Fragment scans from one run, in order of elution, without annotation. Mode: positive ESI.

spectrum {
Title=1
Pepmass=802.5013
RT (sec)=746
         #  ProductMz       Int.
         1    171.057          3
         2    199.096          4
         3    287.144          5
         4    331.168          3
         5    463.249          4
         6    567.282          3
         7    729.401          3
         8    798.551         13
         9    799.554          3
        10    802.502        100
}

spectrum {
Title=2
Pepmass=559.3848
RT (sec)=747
         #  ProductMz       Int.
         1     89.061         57
         2    133.084         56
         3    177.112         36
         4    233.189         61
         5    235.019         56
         6    277.215         59
         7    321.242         59
         8    447.255         82
         9    448.261         39
        10    559.389        100
}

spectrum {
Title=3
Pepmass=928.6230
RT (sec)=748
         #  ProductMz       Int.
         1     89.061         16
         2    119.083          8
         3    147.081          8
         4    233.190         12
         5    567.306         12
         6    619.849          8
         7    757.474         60
         8    758.484         27
         9    911.590         11
        10    928.625        100
}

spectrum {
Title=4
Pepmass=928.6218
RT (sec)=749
         #  ProductMz       Int.
         1    133.083         29
         2    199.096         17
         3    233.188         10
         4    234.203          9
         5    757.463         61
         6    758.476         20
         7    759.479         11
         8    911.592         14
         9    926.647         10
        10    928.617        100
}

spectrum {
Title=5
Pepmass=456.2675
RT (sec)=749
         #  ProductMz       Int.
         1     89.059         25
         2    121.064         14
         3    233.184         15
         4    263.170         12
         5    315.180         22
         6    389.205         12
         7    389.710         21
         8    445.783         24
         9    451.223         14
        10    456.266        100
}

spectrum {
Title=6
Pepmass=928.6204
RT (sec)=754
         #  ProductMz       Int.
         1     89.052         24
         2    227.125         12
         3    233.195         16
         4    277.217         16
         5    625.395         17
         6    713.427         11
         7    757.467         94
         8    758.477         47
         9    924.027         14
        10    928.614        100
}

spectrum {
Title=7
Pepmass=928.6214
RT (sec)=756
         #  ProductMz       Int.
         1    133.090         18
         2    175.100          6
         3    233.187         15
         4    321.243          6
         5    757.472         69
         6    758.472         45
         7    759.481         11
         8    799.500          8
         9    844.573          8
        10    928.622        100
}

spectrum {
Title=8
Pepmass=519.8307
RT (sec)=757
         #  ProductMz       Int.
         1     89.057         70
         2    133.086         59
         3    254.140         59
         4    277.211         53
         5    453.292         48
         6    455.251         48
         7    455.756         45
         8    508.843         61
         9    509.345         45
        10    517.358        100
}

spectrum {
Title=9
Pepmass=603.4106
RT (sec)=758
         #  ProductMz       Int.
         1     89.059         56
         2    133.087         86
         3    177.114         36
         4    221.138         32
         5    232.131         31
         6    281.079         34
         7    321.242         35
         8    596.892         34
         9    600.343         37
        10    603.415        100
}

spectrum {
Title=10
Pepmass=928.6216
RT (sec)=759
         #  ProductMz       Int.
         1     89.057         11
         2    177.110          9
         3    233.190         19
         4    265.166          7
         5    430.102          7
         6    757.474         51
         7    758.473         27
         8    802.499          8
         9    911.599         15
        10    928.626        100
}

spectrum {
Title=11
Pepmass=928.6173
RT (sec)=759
         #  ProductMz       Int.
         1    121.061         11
         2    133.080         10
         3    177.104         10
         4    233.189         17
         5    277.221         22
         6    757.470         60
         7    757.536         15
         8    758.468         33
         9    801.515         14
        10    928.615        100
}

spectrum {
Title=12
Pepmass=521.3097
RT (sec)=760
         #  ProductMz       Int.
         1     89.062         27
         2    133.085         24
         3    188.102         23
         4    190.903         24
         5    254.143         30
         6    455.761         17
         7    503.306         17
         8    511.317         24
         9    511.825         22
        10    521.306        100
}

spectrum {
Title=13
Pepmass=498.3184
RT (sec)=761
         #  ProductMz       Int.
         1     89.059          7
         2    133.083         10
         3    233.187          4
         4    254.141          5
         5    324.230          5
         6    431.278          5
         7    489.302          9
         8    494.309          6
         9    495.320        100
        10    496.324         31
}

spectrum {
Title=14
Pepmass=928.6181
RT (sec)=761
         #  ProductMz       Int.
         1     89.060         10
         2    133.084         18
         3    233.186         23
         4    277.213         14
         5    346.769          7
         6    757.467         62
         7    758.482         36
         8    759.467          8
         9    926.534          7
        10    928.614        100
}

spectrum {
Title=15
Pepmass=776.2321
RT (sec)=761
         #  ProductMz       Int.
         1    223.062         47
         2    225.042         69
         3    285.010         48
         4    299.061        100
         5    355.068         91
         6    359.031         48
         7    371.101        100
         8    372.099         50
         9    445.118         40
        10    773.451         43
}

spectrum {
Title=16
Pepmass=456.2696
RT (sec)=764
         #  ProductMz       Int.
         1    166.093         13
         2    188.095         12
         3    223.115         10
         4    232.132         11
         5    233.149         10
         6    253.225         10
         7    389.229         11
         8    389.753         12
         9    445.275         11
        10    456.267        100
}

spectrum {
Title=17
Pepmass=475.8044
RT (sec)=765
         #  ProductMz       Int.
         1    121.064         51
         2    133.085         64
         3    147.075         32
         4    165.090         41
         5    188.106         39
         6    274.188         33
         7    348.223         33
         8    393.204         36
         9    411.224         34
        10    459.281        100
}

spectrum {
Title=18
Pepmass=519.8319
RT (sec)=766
         #  ProductMz       Int.
         1    121.061         55
         2    133.083         71
         3    177.110         59
         4    190.895         53
         5    210.116         59
         6    455.255         86
         7    509.348         86
         8    511.296         68
         9    517.328         64
        10    519.833        100
}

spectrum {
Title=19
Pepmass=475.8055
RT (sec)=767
         #  ProductMz       Int.
         1     89.058         31
         2    113.128         30
         3    121.065         29
         4    133.085        100
         5    147.082         24
         6    166.089         51
         7    188.104         30
         8    459.276         74
         9    464.811         48
        10    467.794         84
}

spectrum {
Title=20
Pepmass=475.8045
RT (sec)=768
         #  ProductMz       Int.
         1     89.059        100
         2    133.087         62
         3    177.113         37
         4    254.140         52
         5    407.205         27
         6    408.748         30
         7    411.231         69
         8    459.275         80
         9    464.819         53
        10    467.788         29
}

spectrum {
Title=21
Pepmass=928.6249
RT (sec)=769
         #  ProductMz       Int.
         1    133.082          6
         2    165.094          6
         3    177.111          5
         4    233.190         14
         5    713.437         11
         6    757.472         59
         7    758.487         22
         8    801.488          6
         9    925.012          6
        10    928.617        100
}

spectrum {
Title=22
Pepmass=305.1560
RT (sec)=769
         #  ProductMz       Int.
         1    113.057          2
         2    153.057          2
         3    171.013          1
         4    258.821          2
         5    301.182          2
         6    303.140         13
         7    305.157        100
}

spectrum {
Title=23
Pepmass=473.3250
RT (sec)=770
         #  ProductMz       Int.
         1     89.059         90
         2    121.065         60
         3    133.086         83
         4    165.089         62
         5    177.113         61
         6    233.194         55
         7    359.210        100
         8    459.275         71
         9    467.288         92
        10    471.328         98
}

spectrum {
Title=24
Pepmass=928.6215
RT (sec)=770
         #  ProductMz       Int.
         1     89.061         11
         2    133.085          7
         3    175.102         11
         4    233.190         15
         5    625.392          9
         6    757.467         81
         7    758.479         26
         8    760.500          7
         9    911.606         11
        10    928.622        100
}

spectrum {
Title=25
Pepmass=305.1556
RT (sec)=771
         #  ProductMz       Int.
         1    146.106          3
         2    212.245          3
         3    289.253          2
         4    303.139         11
         5    305.159        100
}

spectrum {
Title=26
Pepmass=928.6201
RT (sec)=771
         #  ProductMz       Int.
         1     89.062         22
         2    121.063         11
         3    133.087         16
         4    233.190         17
         5    277.218         13
         6    757.477         75
         7    758.478         30
         8    759.482         27
         9    911.602         15
        10    928.622        100
}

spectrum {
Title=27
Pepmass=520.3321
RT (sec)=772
         #  ProductMz       Int.
         1    133.092         60
         2    147.082         54
         3    166.091         41
         4    188.109         40
         5    232.132         52
         6    345.745         46
         7    453.272         67
         8    455.246         46
         9    501.339         44
        10    520.338        100
}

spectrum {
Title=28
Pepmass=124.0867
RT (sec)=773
         #  ProductMz       Int.
         1     83.060          5
         2    124.087        100
}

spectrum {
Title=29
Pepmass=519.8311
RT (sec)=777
         #  ProductMz       Int.
         1     89.061         35
         2    133.082         25
         3    190.901         26
         4    233.193         27
         5    277.215         32
         6    500.324         29
         7    503.308        100
         8    511.303         50
         9    511.816         39
        10    518.309         25
}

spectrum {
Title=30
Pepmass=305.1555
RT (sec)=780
         #  ProductMz       Int.
         1    185.090          2
         2    287.216          5
         3    303.139         12
         4    305.157        100
}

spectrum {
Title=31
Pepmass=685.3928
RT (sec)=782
         #  ProductMz       Int.
         1    223.063         12
         2    225.044         18
         3    285.007         10
         4    297.081          7
         5    299.059         19
         6    300.067          7
         7    355.066         10
         8    371.102         13
         9    683.392         12
        10    685.393        100
}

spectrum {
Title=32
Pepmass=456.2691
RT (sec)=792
         #  ProductMz       Int.
         1    133.081          6
         2    147.080          7
         3    166.094          8
         4    204.076          6
         5    210.118          7
         6    254.148         12
         7    445.278         13
         8    445.779         10
         9    453.305          7
        10    456.270        100
}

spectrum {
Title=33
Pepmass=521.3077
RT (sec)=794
         #  ProductMz       Int.
         1     89.057         12
         2    121.069         12
         3    166.090         24
         4    190.904         19
         5    210.118         16
         6    233.188         16
         7    455.756         12
         8    503.312         17
         9    512.313         13
        10    521.307        100
}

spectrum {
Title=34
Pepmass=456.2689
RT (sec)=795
         #  ProductMz       Int.
         1     89.059          8
         2    188.103         12
         3    210.104          6
         4    216.099          9
         5    304.182          9
         6    407.219          6
         7    437.349          7
         8    445.781         11
         9    451.227         11
        10    456.270        100
}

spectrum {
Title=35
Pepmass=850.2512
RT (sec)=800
         #  ProductMz       Int.
         1    223.062         25
         2    225.042         25
         3    285.007         32
         4    299.062         58
         5    355.069         69
         6    371.100         65
         7    445.118         46
         8    446.120         22
         9    846.528        100
        10    847.529         32
}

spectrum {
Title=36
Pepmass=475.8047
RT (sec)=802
         #  ProductMz       Int.
         1     89.058         82
         2    113.134         43
         3    133.085         64
         4    210.121         42
         5    232.129         55
         6    277.220         38
         7    411.228         90
         8    459.278         81
         9    467.293         50
        10    475.808        100
}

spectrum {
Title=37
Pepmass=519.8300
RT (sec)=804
         #  ProductMz       Int.
         1    113.138         48
         2    121.060         47
         3    133.082         55
         4    177.115         49
         5    321.247         40
         6    455.266         40
         7    503.301         56
         8    509.342         64
         9    516.354         55
        10    517.355        100
}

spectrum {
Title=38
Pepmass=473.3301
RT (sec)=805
         #  ProductMz       Int.
         1    121.067         46
         2    133.087         31
         3    144.075         32
         4    165.091         39
         5    227.132         32
         6    233.190         51
         7    359.203        100
         8    464.818         29
         9    467.290         62
        10    471.328         33
}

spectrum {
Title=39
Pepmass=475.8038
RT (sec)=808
         #  ProductMz       Int.
         1     89.062         68
         2    113.131         56
         3    133.085        100
         4    148.087         39
         5    234.197         31
         6    411.230         59
         7    411.729         64
         8    459.277         92
         9    467.289         37
        10    473.334         31
}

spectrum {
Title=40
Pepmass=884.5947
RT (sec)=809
         #  ProductMz       Int.
         1     89.061          5
         2    147.082         10
         3    177.112          5
         4    233.190         21
         5    277.211          8
         6    321.251          6
         7    713.447         38
         8    714.447         24
         9    868.573          6
        10    884.595        100
}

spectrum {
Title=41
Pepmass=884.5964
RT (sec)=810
         #  ProductMz       Int.
         1     89.059          7
         2    175.097          5
         3    177.112          8
         4    233.190         15
         5    259.206          5
         6    713.448         35
         7    714.444         16
         8    715.448         16
         9    867.555          8
        10    884.597        100
}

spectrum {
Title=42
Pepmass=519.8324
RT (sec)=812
         #  ProductMz       Int.
         1     89.059         80
         2    133.084         72
         3    177.112         34
         4    453.271         44
         5    455.254         41
         6    503.309         81
         7    511.319        100
         8    516.367         31
         9    517.357         42
        10    519.837         40
}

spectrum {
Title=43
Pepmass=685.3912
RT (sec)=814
         #  ProductMz       Int.
         1    225.043          4
         2    303.140          3
         3    324.983          2
         4    355.067          3
         5    492.814          2
         6    603.870          2
         7    625.390          6
         8    626.393          4
         9    683.396         14
        10    685.392        100
}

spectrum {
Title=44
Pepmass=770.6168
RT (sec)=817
         #  ProductMz       Int.
         1    121.063          5
         2    233.181          6
         3    277.220          7
         4    283.262        100
         5    284.266         20
         6    667.401          5
         7    713.442         16
         8    714.444          6
         9    767.547          3
        10    770.611         64
}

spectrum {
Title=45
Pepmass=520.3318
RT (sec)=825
         #  ProductMz       Int.
         1     89.059         46
         2    113.128         44
         3    122.067         51
         4    133.096         52
         5    177.109        100
         6    234.193         59
         7    503.299         57
         8    511.330         59
         9    518.340         60
        10    520.338         69
}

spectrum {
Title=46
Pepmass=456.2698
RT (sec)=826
         #  ProductMz       Int.
         1    133.086         12
         2    175.107          8
         3    188.099          5
         4    195.139          6
         5    349.236          5
         6    445.266         14
         7    445.297          6
         8    451.223          6
         9    454.289          6
        10    456.269        100
}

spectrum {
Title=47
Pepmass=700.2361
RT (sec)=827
         #  ProductMz       Int.
         1    223.065         41
         2    225.046         67
         3    285.010         44
         4    299.062         80
         5    355.069         60
         6    356.077         36
         7    371.100        100
         8    372.104         38
         9    697.416         68
        10    698.418         54
}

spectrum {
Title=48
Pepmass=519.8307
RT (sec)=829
         #  ProductMz       Int.
         1    131.069         67
         2    221.139        100
         3    455.264         58
         4    503.296         64
         5    508.854         91
         6    511.311         62
         7    516.355         58
         8    517.352         96
         9    518.290         60
        10    519.835         59
}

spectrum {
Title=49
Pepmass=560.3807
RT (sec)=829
         #  ProductMz       Int.
         1    121.069         22
         2    129.985         18
         3    133.086         40
         4    232.132         18
         5    233.188         17
         6    277.218         28
         7    278.219         16
         8    493.315         17
         9    557.496         22
        10    560.384        100
}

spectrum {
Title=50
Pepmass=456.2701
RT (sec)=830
         #  ProductMz       Int.
         1    133.085         16
         2    232.126         21
         3    233.191         11
         4    243.119         12
         5    389.218         11
         6    390.733         11
         7    445.268         11
         8    445.781         21
         9    453.304         17
        10    456.268        100
}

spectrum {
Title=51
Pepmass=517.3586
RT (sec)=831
         #  ProductMz       Int.
         1    121.063         35
         2    133.081         54
         3    165.095         39
         4    177.112         44
         5    277.220         29
         6    348.221         35
         7    509.348         29
         8    511.305         26
         9    515.356        100
        10    517.360         26
}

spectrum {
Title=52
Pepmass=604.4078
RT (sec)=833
         #  ProductMz       Int.
         1     89.061         48
         2    221.129         21
         3    233.158         14
         4    234.193         14
         5    277.216         21
         6    525.296         13
         7    537.339         42
         8    538.325         22
         9    559.394         18
        10    604.411        100
}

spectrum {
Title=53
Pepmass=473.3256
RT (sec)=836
         #  ProductMz       Int.
         1     89.057        100
         2    113.061         37
         3    121.062         42
         4    177.117         64
         5    233.186         38
         6    277.213         50
         7    411.227         96
         8    467.286         53
         9    467.794         57
        10    471.332         43
}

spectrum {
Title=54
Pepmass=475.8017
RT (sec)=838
         #  ProductMz       Int.
         1     89.060         76
         2    133.084         77
         3    147.082         46
         4    166.087         36
         5    408.755         37
         6    409.247         60
         7    411.224         92
         8    459.283         67
         9    467.287        100
        10    475.799         39
}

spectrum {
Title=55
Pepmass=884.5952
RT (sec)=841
         #  ProductMz       Int.
         1     89.059         11
         2    121.066          6
         3    233.191          9
         4    277.215         11
         5    713.442         41
         6    714.462         12
         7    715.445          7
         8    867.572         13
         9    868.577          8
        10    884.593        100
}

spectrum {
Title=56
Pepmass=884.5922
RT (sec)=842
         #  ProductMz       Int.
         1     89.058          5
         2    147.082          6
         3    233.187         24
         4    277.213         15
         5    713.440         25
         6    714.451         14
         7    757.464          9
         8    867.568          6
         9    868.565          5
        10    884.592        100
}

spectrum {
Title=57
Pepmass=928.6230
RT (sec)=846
         #  ProductMz       Int.
         1     89.062         12
         2    233.188         11
         3    277.218         15
         4    311.295         82
         5    669.421         12
         6    757.471         50
         7    758.471         15
         8    758.523         10
         9    801.480          9
        10    928.624        100
}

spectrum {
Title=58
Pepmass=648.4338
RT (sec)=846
         #  ProductMz       Int.
         1    133.088         24
         2    229.015          9
         3    253.146         10
         4    259.208          9
         5    277.214         14
         6    321.243          9
         7    581.363         49
         8    582.367         15
         9    645.389         18
        10    648.434        100
}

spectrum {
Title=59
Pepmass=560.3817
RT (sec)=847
         #  ProductMz       Int.
         1    133.087         15
         2    233.191         47
         3    235.043         14
         4    277.222         23
         5    493.314         30
         6    515.350         21
         7    523.325         17
         8    553.857         23
         9    555.342         19
        10    560.380        100
}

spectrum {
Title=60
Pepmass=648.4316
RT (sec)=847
         #  ProductMz       Int.
         1     89.059         16
         2    177.104         11
         3    233.191         29
         4    277.218         14
         5    491.283         11
         6    538.377         13
         7    581.363         45
         8    582.627         11
         9    645.367         12
        10    648.427        100
}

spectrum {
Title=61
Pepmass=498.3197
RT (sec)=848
         #  ProductMz       Int.
         1     89.059          8
         2    133.086          6
         3    165.088          4
         4    277.211          6
         5    430.757          5
         6    433.741          4
         7    489.307          5
         8    495.256          4
         9    495.317        100
        10    496.321         25
}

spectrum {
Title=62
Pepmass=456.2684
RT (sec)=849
         #  ProductMz       Int.
         1     89.060         12
         2    133.086          9
         3    166.090          9
         4    254.145         12
         5    277.218         11
         6    389.219         17
         7    389.712         13
         8    448.944          9
         9    449.757         11
        10    456.266        100
}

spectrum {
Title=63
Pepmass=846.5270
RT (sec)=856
         #  ProductMz       Int.
         1    311.293         41
         2    312.298         14
         3    479.243          4
         4    713.443         15
         5    842.588         12
         6    842.672         25
         7    843.583          5
         8    843.676         25
         9    844.669          5
        10    846.526        100
}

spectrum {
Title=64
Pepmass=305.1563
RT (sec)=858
         #  ProductMz       Int.
         1     90.976          2
         2    188.149          2
         3    237.017          2
         4    303.072          3
         5    303.109          3
         6    303.142          6
         7    305.156        100
}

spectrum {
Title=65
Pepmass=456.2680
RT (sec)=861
         #  ProductMz       Int.
         1     89.062         25
         2    133.087         13
         3    166.091         22
         4    270.141         17
         5    287.138         13
         6    329.194         13
         7    389.211         27
         8    393.213         21
         9    445.283         18
        10    456.268        100
}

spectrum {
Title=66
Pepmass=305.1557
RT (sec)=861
         #  ProductMz       Int.
         1     80.955          3
         2     91.048          3
         3     92.058          4
         4    161.128          4
         5    168.033          3
         6    190.021          4
         7    212.237          8
         8    218.920          3
         9    303.138         12
        10    305.155        100
}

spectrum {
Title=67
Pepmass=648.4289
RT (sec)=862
         #  ProductMz       Int.
         1    133.086         13
         2    140.971         12
         3    178.138         12
         4    200.951         12
         5    233.190         20
         6    277.213         14
         7    581.365        100
         8    582.371         42
         9    635.367         15
        10    648.431         95
}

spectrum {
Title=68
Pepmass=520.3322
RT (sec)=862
         #  ProductMz       Int.
         1     89.059        100
         2    133.086         67
         3    177.110         61
         4    221.134         32
         5    453.264         41
         6    455.766         28
         7    503.298         45
         8    509.344         35
         9    511.313         48
        10    517.353         44
}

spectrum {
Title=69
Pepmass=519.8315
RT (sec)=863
         #  ProductMz       Int.
         1     89.058         51
         2    121.061         56
         3    133.085        100
         4    233.192         48
         5    254.140         34
         6    276.152         43
         7    453.282         54
         8    455.247         52
         9    503.306         45
        10    511.318         54
}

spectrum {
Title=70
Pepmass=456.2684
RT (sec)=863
         #  ProductMz       Int.
         1     89.061         13
         2    133.081          8
         3    166.091         13
         4    210.115         10
         5    232.126         14
         6    277.207          7
         7    389.217          9
         8    445.286         11
         9    454.295          9
        10    456.268        100
}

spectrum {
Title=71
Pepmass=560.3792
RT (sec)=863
         #  ProductMz       Int.
         1     89.060         28
         2    133.082         20
         3    167.099         15
         4    226.954         23
         5    277.220         23
         6    321.246         17
         7    478.793         16
         8    493.310         25
         9    547.336         15
        10    560.385        100
}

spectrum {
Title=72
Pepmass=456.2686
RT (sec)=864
         #  ProductMz       Int.
         1    133.085         11
         2    166.099          6
         3    184.886          6
         4    277.218          8
         5    389.215         12
         6    389.723         10
         7    445.281         12
         8    445.798          8
         9    453.786          8
        10    456.269        100
}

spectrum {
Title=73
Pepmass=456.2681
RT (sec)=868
         #  ProductMz       Int.
         1    107.070          6
         2    177.129          6
         3    210.119          7
         4    232.126         10
         5    287.142          8
         6    350.180          6
         7    389.209         13
         8    445.275         16
         9    453.314          7
        10    456.266        100
}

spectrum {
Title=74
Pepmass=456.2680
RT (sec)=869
         #  ProductMz       Int.
         1     89.057          9
         2    113.133         10
         3    133.085          7
         4    188.104          7
         5    277.214          8
         6    304.197          9
         7    389.214         12
         8    389.722          7
         9    445.266         12
        10    456.268        100
}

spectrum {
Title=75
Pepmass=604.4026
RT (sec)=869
         #  ProductMz       Int.
         1    133.089         25
         2    200.954         15
         3    233.188         40
         4    277.211         32
         5    507.288         17
         6    537.345         44
         7    591.355         23
         8    599.368         26
         9    602.342         15
        10    604.407        100
}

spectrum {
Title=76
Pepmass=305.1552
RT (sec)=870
         #  ProductMz       Int.
         1     91.055          3
         2    170.968          1
         3    212.234          4
         4    235.090          2
         5    238.015          2
         6    259.017          2
         7    262.963          1
         8    303.140         15
         9    305.156        100
}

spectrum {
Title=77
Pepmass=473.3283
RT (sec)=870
         #  ProductMz       Int.
         1     89.061         43
         2    133.086        100
         3    165.085         27
         4    188.100         37
         5    287.185         23
         6    411.233         34
         7    451.242         23
         8    464.816         23
         9    467.289         35
        10    471.323         23
}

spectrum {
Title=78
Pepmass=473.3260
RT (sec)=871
         #  ProductMz       Int.
         1     89.059         64
         2    133.087         53
         3    188.099         57
         4    233.185         53
         5    277.212         62
         6    459.279         60
         7    464.810         68
         8    467.791        100
         9    471.330         66
        10    473.325         52
}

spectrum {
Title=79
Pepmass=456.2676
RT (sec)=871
         #  ProductMz       Int.
         1    166.091          5
         2    233.182          5
         3    248.139          5
         4    271.152          7
         5    389.213         10
         6    389.732          5
         7    437.243          5
         8    453.215          5
         9    454.202          5
        10    456.266        100
}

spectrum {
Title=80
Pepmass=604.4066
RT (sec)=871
         #  ProductMz       Int.
         1     89.059         38
         2    133.084         24
         3    147.082         22
         4    221.141         18
         5    233.195         21
         6    277.213         21
         7    525.294         19
         8    537.339         31
         9    591.355         23
        10    604.413        100
}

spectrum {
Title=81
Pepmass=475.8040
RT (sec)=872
         #  ProductMz       Int.
         1     89.060         54
         2    121.065         35
         3    133.084         76
         4    232.124         32
         5    409.254         44
         6    411.221         38
         7    459.279        100
         8    467.280         49
         9    473.335         34
        10    475.806         78
}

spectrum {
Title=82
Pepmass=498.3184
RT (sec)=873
         #  ProductMz       Int.
         1     89.058          9
         2    177.111         12
         3    188.104          9
         4    226.951         29
         5    277.211          9
         6    489.307         11
         7    495.249         11
         8    495.315        100
         9    496.321         35
        10    498.313          9
}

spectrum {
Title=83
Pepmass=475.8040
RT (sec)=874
         #  ProductMz       Int.
         1     89.057         62
         2    133.084         58
         3    166.088         47
         4    177.112         58
         5    233.189         58
         6    411.225         60
         7    459.279        100
         8    465.310         72
         9    467.295         78
        10    467.798         87
}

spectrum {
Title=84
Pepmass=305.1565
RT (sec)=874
         #  ProductMz       Int.
         1     91.054          5
         2    113.062          3
         3    168.995          3
         4    212.246          9
         5    266.150          2
         6    287.151          2
         7    302.152          1
         8    303.145          4
         9    305.157        100
}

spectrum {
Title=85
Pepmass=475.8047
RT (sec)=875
         #  ProductMz       Int.
         1     89.061        100
         2    133.085         96
         3    177.111         62
         4    188.101         64
         5    200.953         53
         6    411.226         69
         7    411.728         55
         8    459.282        100
         9    464.808         57
        10    467.284         68
}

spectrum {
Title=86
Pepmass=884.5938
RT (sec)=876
         #  ProductMz       Int.
         1     89.061          6
         2     90.977          4
         3    121.066          4
         4    133.086          4
         5    226.954         10
         6    233.188         12
         7    277.212         10
         8    867.571          7
         9    868.580          5
        10    884.597        100
}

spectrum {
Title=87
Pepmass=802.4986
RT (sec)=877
         #  ProductMz       Int.
         1    199.096          8
         2    226.949          5
         3    262.099          6
         4    430.918          5
         5    479.247          6
         6    567.313          5
         7    729.407          6
         8    798.552         23
         9    799.538          6
        10    802.499        100
}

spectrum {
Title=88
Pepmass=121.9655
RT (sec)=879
         #  ProductMz       Int.
         1    121.966        100
         2    122.090         12
}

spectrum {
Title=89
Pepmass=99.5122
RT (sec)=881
         #  ProductMz       Int.
         1     74.920          2
         2     79.996          3
         3     87.003          2
         4     88.004         34
         5     88.999          7
         6     97.010        100
         7     98.007         12
}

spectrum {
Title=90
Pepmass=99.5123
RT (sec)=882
         #  ProductMz       Int.
         1     87.003         13
         2     88.004         34
         3     89.003         27
         4     93.001          6
         5     96.008          7
         6     97.010        100
         7     97.123          3
         8     98.005         22
}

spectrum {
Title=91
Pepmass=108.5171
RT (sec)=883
         #  ProductMz       Int.
         1     86.006         12
         2     86.981          6
         3     87.005         93
         4     95.010          6
         5     96.008        100
         6     97.009          4
         7     98.013         11
         8     99.004          3
         9    105.013          5
}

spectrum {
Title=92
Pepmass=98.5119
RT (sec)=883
         #  ProductMz       Int.
         1     78.000          6
         2     87.005        100
         3     88.002         15
         4     88.023          8
         5     92.943          5
         6     96.009         47
         7     97.006         14
}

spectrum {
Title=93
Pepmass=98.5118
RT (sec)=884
         #  ProductMz       Int.
         1     77.995          4
         2     86.007          6
         3     86.027          3
         4     87.004        100
         5     87.074          3
         6     88.004          6
         7     90.007          3
         8     90.949          5
         9     96.009         71
        10     97.008         12
}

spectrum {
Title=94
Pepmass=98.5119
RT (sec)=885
         #  ProductMz       Int.
         1     78.000         11
         2     86.005          3
         3     87.003        100
         4     88.004          6
         5     96.009         78
         6     97.010         17
}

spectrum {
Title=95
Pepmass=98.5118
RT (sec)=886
         #  ProductMz       Int.
         1     77.996          3
         2     79.018          3
         3     87.005         91
         4     88.003         12
         5     90.123          4
         6     95.007          3
         7     96.009        100
         8     97.008         15
}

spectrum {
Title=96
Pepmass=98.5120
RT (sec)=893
         #  ProductMz       Int.
         1     78.000          3
         2     87.004        100
         3     90.949          6
         4     95.013          3
         5     96.009         84
}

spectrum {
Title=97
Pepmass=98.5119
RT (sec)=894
         #  ProductMz       Int.
         1     78.000          7
         2     87.004         89
         3     88.011          3
         4     90.947          3
         5     95.012          3
         6     96.009        100
         7     97.009          4
}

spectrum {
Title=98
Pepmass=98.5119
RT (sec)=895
         #  ProductMz       Int.
         1     78.001         10
         2     87.004        100
         3     90.947          6
         4     95.012          3
         5     96.009         82
         6     97.009          7
}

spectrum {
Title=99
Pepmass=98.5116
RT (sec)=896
         #  ProductMz       Int.
         1     86.007          5
         2     87.004        100
         3     87.075          2
         4     90.946          4
         5     95.011          3
         6     96.008         72
         7     97.011          2
}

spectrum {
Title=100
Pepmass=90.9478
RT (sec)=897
         #  ProductMz       Int.
         1     78.998          6
         2     87.005        100
         3     88.004          9
         4     89.003          5
         5     90.947         21
}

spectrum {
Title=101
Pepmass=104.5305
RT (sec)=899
         #  ProductMz       Int.
         1     78.002         12
         2     86.006          8
         3     86.951          6
         4     87.005        100
         5     88.006          5
         6     88.954          3
         7     94.011          5
         8     96.009         58
         9     98.008          9
        10     99.948          5
}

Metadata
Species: Citrus sinensis
Acquired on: maXis 4G
Extract: ethanol (100%)
Material: leaf
Dataset: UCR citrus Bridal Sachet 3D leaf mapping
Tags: citrus, orange, HLB, greening, leaf
Accession: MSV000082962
